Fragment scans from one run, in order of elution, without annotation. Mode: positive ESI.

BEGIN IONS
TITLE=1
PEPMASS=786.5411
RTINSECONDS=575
389.2485 1
447.2928 1
505.3343 1
563.3744 1
621.4153 1
679.4576 1
786.5406 100
END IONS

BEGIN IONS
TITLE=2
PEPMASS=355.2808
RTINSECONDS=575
90.9767 17
158.9643 5
355.2823 100
END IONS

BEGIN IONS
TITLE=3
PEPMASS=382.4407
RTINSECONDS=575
184.8874 3
382.4398 100
END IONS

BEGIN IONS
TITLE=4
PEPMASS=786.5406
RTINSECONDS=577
389.2497 1
447.2912 1
505.3336 1
563.3771 1
786.5411 100
END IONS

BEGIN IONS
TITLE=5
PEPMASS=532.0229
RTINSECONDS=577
158.9621 5
191.0631 1
226.9501 3
529.3776 3
530.3670 2
532.0245 100
END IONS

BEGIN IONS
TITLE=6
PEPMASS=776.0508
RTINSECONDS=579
99.0801 24
115.0764 18
117.0909 57
157.1033 27
157.1229 28
175.1329 51
186.1231 36
226.9519 17
233.1726 27
313.1980 31
331.2089 34
371.2400 18
389.2507 72
390.2516 20
447.2933 100
448.2949 18
503.3212 18
505.3356 73
563.3768 57
564.3871 27
621.4185 72
622.4225 25
679.4580 76
680.4673 24
737.5013 42
772.5234 41
773.0301 27
773.5315 20
END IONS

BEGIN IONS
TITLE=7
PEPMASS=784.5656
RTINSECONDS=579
115.0750 24
117.0899 66
157.1034 40
157.1203 25
175.1319 45
186.1225 35
233.1750 33
313.1945 24
331.2103 38
389.2503 71
447.2919 88
448.2971 22
505.3339 87
506.3363 25
563.3762 80
564.3789 26
621.4191 100
622.4208 23
679.4610 90
680.4601 23
737.5036 51
738.5068 24
782.5428 23
END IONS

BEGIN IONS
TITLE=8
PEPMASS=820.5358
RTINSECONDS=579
785.5328 4
786.5422 100
787.0439 90
787.5444 50
788.0462 17
788.5535 5
END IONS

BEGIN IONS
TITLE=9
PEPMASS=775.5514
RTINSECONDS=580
99.0816 8
117.0908 18
157.1226 11
175.1330 18
186.1261 10
226.9495 9
233.1740 8
313.1999 10
331.2101 12
389.2513 29
445.2743 7
447.2930 29
448.2950 11
503.3165 7
505.3329 23
506.3318 6
563.3763 23
621.4195 18
622.4211 7
679.4596 20
680.4661 10
737.5042 11
738.5104 9
771.5187 25
772.0211 100
772.5214 63
773.0254 30
773.5051 10
END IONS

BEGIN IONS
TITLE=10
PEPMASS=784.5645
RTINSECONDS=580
99.0793 22
117.0909 56
157.1024 24
175.1340 43
186.1236 50
215.1473 21
226.9537 21
331.2096 41
389.2526 73
390.2561 22
445.2748 20
447.2921 100
448.2901 21
505.3337 73
506.3391 26
563.3774 78
564.3801 19
621.4214 70
622.4274 30
679.4557 51
680.4606 31
737.5115 53
782.5662 29
END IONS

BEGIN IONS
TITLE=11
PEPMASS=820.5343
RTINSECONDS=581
785.5389 4
786.0409 5
786.5407 100
787.0444 92
787.5452 53
788.0471 17
788.5458 6
816.5686 6
817.0646 7
817.5660 4
END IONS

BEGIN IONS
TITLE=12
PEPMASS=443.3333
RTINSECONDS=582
240.9143 3
259.0363 3
440.4169 3
441.3175 4
443.3346 100
END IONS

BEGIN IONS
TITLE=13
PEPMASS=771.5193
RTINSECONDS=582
87.0445 2
115.0758 2
117.0895 2
157.1013 1
158.9667 4
175.1337 3
226.9513 13
233.1729 1
331.2143 1
362.9263 4
389.2513 4
430.9133 2
447.2894 4
505.3354 2
563.3735 4
621.4135 3
679.4561 3
719.4772 1
737.5031 2
738.4906 1
748.5151 2
768.2694 1
768.5162 2
768.6850 1
769.4367 7
769.5651 3
769.9305 6
771.5167 100
END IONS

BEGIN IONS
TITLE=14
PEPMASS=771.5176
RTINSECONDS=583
87.0443 2
115.0763 1
117.0889 2
157.1219 1
158.9660 2
175.1327 2
226.9518 13
258.1621 1
294.9391 1
362.9290 3
389.2499 2
417.2463 1
430.9156 2
447.2917 3
475.2976 1
505.3350 3
563.3835 3
621.4174 1
679.4569 1
737.5121 2
748.5167 3
749.0209 3
749.5185 1
768.5256 2
769.4287 4
769.5012 1
769.9388 5
771.5185 100
END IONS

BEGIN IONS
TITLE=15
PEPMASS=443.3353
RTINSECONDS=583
389.1667 4
440.4255 5
441.3070 3
443.3333 100
END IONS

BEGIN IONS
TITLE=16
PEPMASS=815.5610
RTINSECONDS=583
117.0919 1
157.1236 1
175.1337 1
226.9489 1
389.2486 1
447.2960 1
505.3306 1
563.3779 1
621.4176 1
785.5358 1
786.5421 7
787.0445 5
787.5479 1
813.4592 2
813.6054 1
813.9636 1
815.5624 100
END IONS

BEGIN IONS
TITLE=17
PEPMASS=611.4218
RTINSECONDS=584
90.9768 4
158.9623 9
337.1038 10
608.4049 5
608.4582 3
609.4361 4
609.9174 3
611.4242 100
END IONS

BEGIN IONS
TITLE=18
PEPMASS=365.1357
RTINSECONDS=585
90.9764 65
105.0337 5
158.9643 43
184.8884 7
226.9511 24
300.8887 7
365.1361 100
END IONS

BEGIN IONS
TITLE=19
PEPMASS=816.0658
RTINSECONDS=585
447.2961 1
505.3336 1
621.4195 1
679.4575 1
786.5432 2
787.0485 1
814.5474 2
816.0643 100
END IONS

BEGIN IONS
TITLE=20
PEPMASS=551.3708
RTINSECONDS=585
216.9240 2
226.9483 2
265.1460 3
549.4183 3
551.3727 100
END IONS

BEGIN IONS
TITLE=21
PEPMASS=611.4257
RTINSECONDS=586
226.9510 7
267.1598 4
270.9772 5
337.1049 9
608.4051 4
609.4021 5
611.4258 100
END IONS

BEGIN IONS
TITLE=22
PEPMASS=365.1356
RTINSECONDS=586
90.9772 98
158.9641 61
184.8893 8
226.9512 34
243.1013 5
300.8833 8
365.1362 100
END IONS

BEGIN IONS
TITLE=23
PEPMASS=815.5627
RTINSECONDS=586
447.2935 1
505.3369 1
563.3763 1
621.4199 1
815.5622 100
END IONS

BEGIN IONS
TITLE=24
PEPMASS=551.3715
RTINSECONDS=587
240.9192 1
300.8831 1
337.1083 1
338.1098 1
549.3467 1
549.4003 1
551.3722 100
END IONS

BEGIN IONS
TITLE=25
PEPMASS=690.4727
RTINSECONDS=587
158.9626 2
216.9189 3
226.9485 11
265.9649 2
687.4738 2
687.5412 4
688.4785 3
688.5406 3
690.4722 100
END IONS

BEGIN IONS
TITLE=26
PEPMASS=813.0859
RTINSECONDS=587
81.0324 21
117.0910 77
157.1049 27
157.1224 32
175.1334 81
186.1246 60
215.1436 38
226.9494 27
233.1756 45
273.1943 24
313.1954 33
331.2123 21
337.1048 25
389.2502 66
447.2940 100
448.2959 32
505.3369 92
563.3768 79
564.3805 24
621.4154 69
622.4219 25
679.4672 52
680.4672 34
737.4999 60
738.5042 25
795.5436 44
796.5496 23
809.5386 28
END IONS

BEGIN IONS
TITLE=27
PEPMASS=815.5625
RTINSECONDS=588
117.0912 1
389.2497 1
447.2938 1
505.3338 1
563.3745 1
621.4174 1
679.4589 1
815.5620 100
END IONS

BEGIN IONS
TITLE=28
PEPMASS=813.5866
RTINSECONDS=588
99.0818 28
117.0908 67
157.1045 35
157.1199 35
175.1338 47
186.1241 90
215.1443 27
226.9500 22
233.1746 48
331.2095 33
371.2393 22
389.2495 80
447.2921 84
448.2976 31
505.3367 92
506.3384 27
563.3775 100
564.3773 24
621.4194 88
622.4203 30
679.4567 88
680.4670 32
737.5010 68
738.5062 28
795.5424 56
END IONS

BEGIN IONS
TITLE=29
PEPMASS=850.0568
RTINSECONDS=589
815.5623 100
816.0640 75
816.5646 44
817.0649 18
817.5674 6
END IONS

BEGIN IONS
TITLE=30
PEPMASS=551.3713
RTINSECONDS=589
240.9186 1
447.2914 1
496.3311 1
551.3714 100
END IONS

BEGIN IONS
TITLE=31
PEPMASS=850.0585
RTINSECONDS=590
815.5615 100
816.0637 81
816.5647 45
817.0668 16
817.5704 5
END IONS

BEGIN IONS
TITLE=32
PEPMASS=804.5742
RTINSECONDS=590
99.0801 13
117.0914 32
157.1027 30
175.1334 30
186.1253 18
215.1443 11
226.9534 14
233.1734 15
331.2089 15
371.2417 14
389.2491 52
447.2921 58
448.2926 11
505.3359 52
506.3384 16
563.3771 34
564.3823 12
621.4177 38
622.4214 11
679.4644 36
680.4604 11
737.4972 21
795.5455 20
800.5349 20
801.0401 100
801.5454 56
802.0449 19
802.5441 12
END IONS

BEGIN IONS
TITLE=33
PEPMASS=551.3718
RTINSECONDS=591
389.2511 1
551.3719 100
END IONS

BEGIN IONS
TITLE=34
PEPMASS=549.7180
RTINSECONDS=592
117.0914 19
142.9368 38
226.9503 25
240.9194 25
261.1426 28
262.1504 20
331.2058 16
337.1037 100
389.2567 30
438.2872 18
447.2905 34
467.3092 29
505.3343 22
546.3751 21
546.4202 16
547.3879 28
547.4266 26
END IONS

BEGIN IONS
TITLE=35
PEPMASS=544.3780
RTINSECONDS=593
90.9764 6
117.0911 17
135.0021 9
158.9625 8
226.9510 7
233.0784 6
240.9222 7
255.1606 5
261.1464 100
262.1501 8
331.2098 10
337.1034 17
371.2425 12
380.2446 15
389.2510 21
409.2681 7
438.2901 17
447.2912 10
467.8112 7
541.3478 11
541.7038 7
541.8438 6
542.3650 8
END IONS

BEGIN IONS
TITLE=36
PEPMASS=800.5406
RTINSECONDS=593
99.0815 3
115.0763 2
117.0919 5
157.1047 3
175.1328 5
186.1226 3
226.9516 4
233.1747 4
313.1999 3
331.2029 3
371.2448 2
389.2531 7
447.2927 8
503.3239 2
505.3341 11
563.3759 7
564.3757 2
619.3904 2
621.4232 5
622.4237 3
679.4565 6
737.5064 4
738.5015 2
777.5354 2
795.5306 4
797.5602 3
797.6111 3
800.5389 100
END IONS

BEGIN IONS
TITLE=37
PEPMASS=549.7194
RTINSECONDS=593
142.9407 33
216.9188 21
226.9546 21
240.9156 17
261.1479 39
262.1540 30
337.1015 100
338.1010 21
389.2584 20
409.2825 17
447.2800 29
505.3299 22
546.4214 22
547.3743 29
547.4384 47
547.4948 21
END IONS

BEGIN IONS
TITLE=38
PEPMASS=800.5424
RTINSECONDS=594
99.0801 3
115.0759 2
117.0916 3
157.1233 1
158.9650 1
175.1344 3
226.9492 6
265.9630 1
331.2062 2
389.2527 4
447.2899 5
505.3340 4
563.3687 3
564.3780 1
621.4213 3
622.4207 1
679.4593 4
737.5045 2
738.5051 2
777.5239 2
778.0253 1
795.5333 2
796.5352 2
797.3314 1
797.5490 3
797.7320 1
798.5640 1
800.5387 100
END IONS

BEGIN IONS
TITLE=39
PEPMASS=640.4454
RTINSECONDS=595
158.9621 4
218.9210 3
226.9539 4
265.9631 3
325.1984 12
337.1034 6
362.8625 3
390.8523 5
430.8379 3
458.8281 2
636.9352 3
637.3433 5
637.4432 13
637.5450 4
637.9542 3
638.4566 4
640.4458 100
END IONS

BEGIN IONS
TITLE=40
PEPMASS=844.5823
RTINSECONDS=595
158.9639 1
226.9531 2
795.5344 1
800.5375 1
814.5495 1
815.0577 2
815.5620 43
816.0662 31
816.5698 9
817.0682 3
841.5823 2
844.5837 100
END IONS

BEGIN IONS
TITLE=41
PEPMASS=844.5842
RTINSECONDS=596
226.9515 1
420.8784 1
447.2900 1
505.3298 1
563.3745 1
621.4188 1
679.4522 1
795.5352 1
815.4938 1
815.5608 11
816.0650 8
816.5652 2
818.1513 1
818.3533 1
840.8345 1
841.5751 1
842.5509 1
844.5832 100
END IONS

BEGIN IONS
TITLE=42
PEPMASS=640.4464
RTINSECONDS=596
90.9785 4
158.9645 3
216.9226 3
226.9529 7
308.9036 3
322.8724 4
325.1947 5
337.1044 6
348.9004 3
362.8533 3
390.8521 5
458.8361 3
637.4385 11
637.8518 3
637.9365 4
638.3856 4
638.4446 7
640.4465 100
END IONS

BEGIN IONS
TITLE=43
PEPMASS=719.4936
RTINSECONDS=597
158.9625 5
226.9521 13
243.9415 5
330.8867 5
398.8766 6
416.8862 4
420.8555 7
466.8586 4
490.8184 4
683.4120 3
716.4974 4
717.5200 8
719.4942 100
END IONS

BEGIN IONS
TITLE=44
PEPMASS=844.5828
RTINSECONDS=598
117.0905 1
175.1334 1
186.1229 1
389.2522 1
447.2897 1
505.3380 1
563.3799 1
621.4142 1
679.4592 1
815.5626 1
816.0553 1
844.5831 100
END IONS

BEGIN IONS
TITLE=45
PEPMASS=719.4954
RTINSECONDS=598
158.9655 4
226.9509 13
243.9424 2
280.9126 2
294.9424 2
320.8632 2
330.8888 2
379.9150 2
398.8715 4
416.8928 3
420.8525 5
466.8635 4
488.8449 3
490.8132 4
534.8630 3
538.5127 2
558.8030 2
716.4430 2
717.4858 5
717.5419 4
717.8861 2
719.4924 100
END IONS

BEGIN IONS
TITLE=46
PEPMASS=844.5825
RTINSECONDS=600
389.2491 1
447.2945 1
505.3335 1
563.3779 1
621.4192 1
679.4612 1
737.5010 1
844.5833 100
END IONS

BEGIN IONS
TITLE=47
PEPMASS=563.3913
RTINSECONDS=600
90.9769 24
117.0926 5
158.9633 47
226.9516 100
227.9569 3
233.1745 4
282.2842 5
313.1962 7
322.7048 5
331.2086 4
351.2263 7
380.2445 7
380.7440 4
389.2499 12
390.2599 5
409.2679 11
409.7685 5
438.7807 4
447.2927 17
458.8062 3
467.3085 7
503.3316 4
505.3298 10
525.3591 4
560.3911 5
561.4142 64
END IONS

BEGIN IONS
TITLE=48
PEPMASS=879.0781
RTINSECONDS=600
844.5831 100
845.0844 77
845.5854 43
846.0911 20
846.5930 4
END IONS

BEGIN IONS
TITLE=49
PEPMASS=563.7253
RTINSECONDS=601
90.9772 24
117.0923 6
158.9643 63
175.1330 6
226.9512 100
255.1557 4
313.2000 10
351.2210 8
351.7253 5
362.9274 6
380.2472 15
380.7471 5
389.2499 15
390.2535 5
409.2680 17
409.7690 6
438.2930 11
439.2911 5
447.2939 21
448.2975 5
467.3121 10
467.8187 9
496.3317 6
496.8309 6
503.3161 7
505.3315 5
525.3480 5
561.4105 25
END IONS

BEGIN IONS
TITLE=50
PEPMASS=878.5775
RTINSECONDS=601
844.5839 100
845.0851 100
845.5864 55
846.0895 21
846.5875 7
END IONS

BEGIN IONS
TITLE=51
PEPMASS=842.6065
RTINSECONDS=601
99.0804 25
117.0908 40
157.1041 31
157.1227 38
175.1339 37
186.1247 52
215.1468 27
226.9527 50
233.1736 39
244.1663 26
313.1979 19
389.2477 49
430.9109 19
447.2943 100
448.2980 22
505.3357 73
506.3371 27
563.3718 91
564.3838 33
621.4178 71
622.4224 24
679.4580 100
680.4636 24
737.5037 62
738.5032 20
795.5482 48
839.5675 19
842.6125 23
END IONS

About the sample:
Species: Homo sapiens
Mass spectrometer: impact
Method: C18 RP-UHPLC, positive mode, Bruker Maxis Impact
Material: Stool
Project: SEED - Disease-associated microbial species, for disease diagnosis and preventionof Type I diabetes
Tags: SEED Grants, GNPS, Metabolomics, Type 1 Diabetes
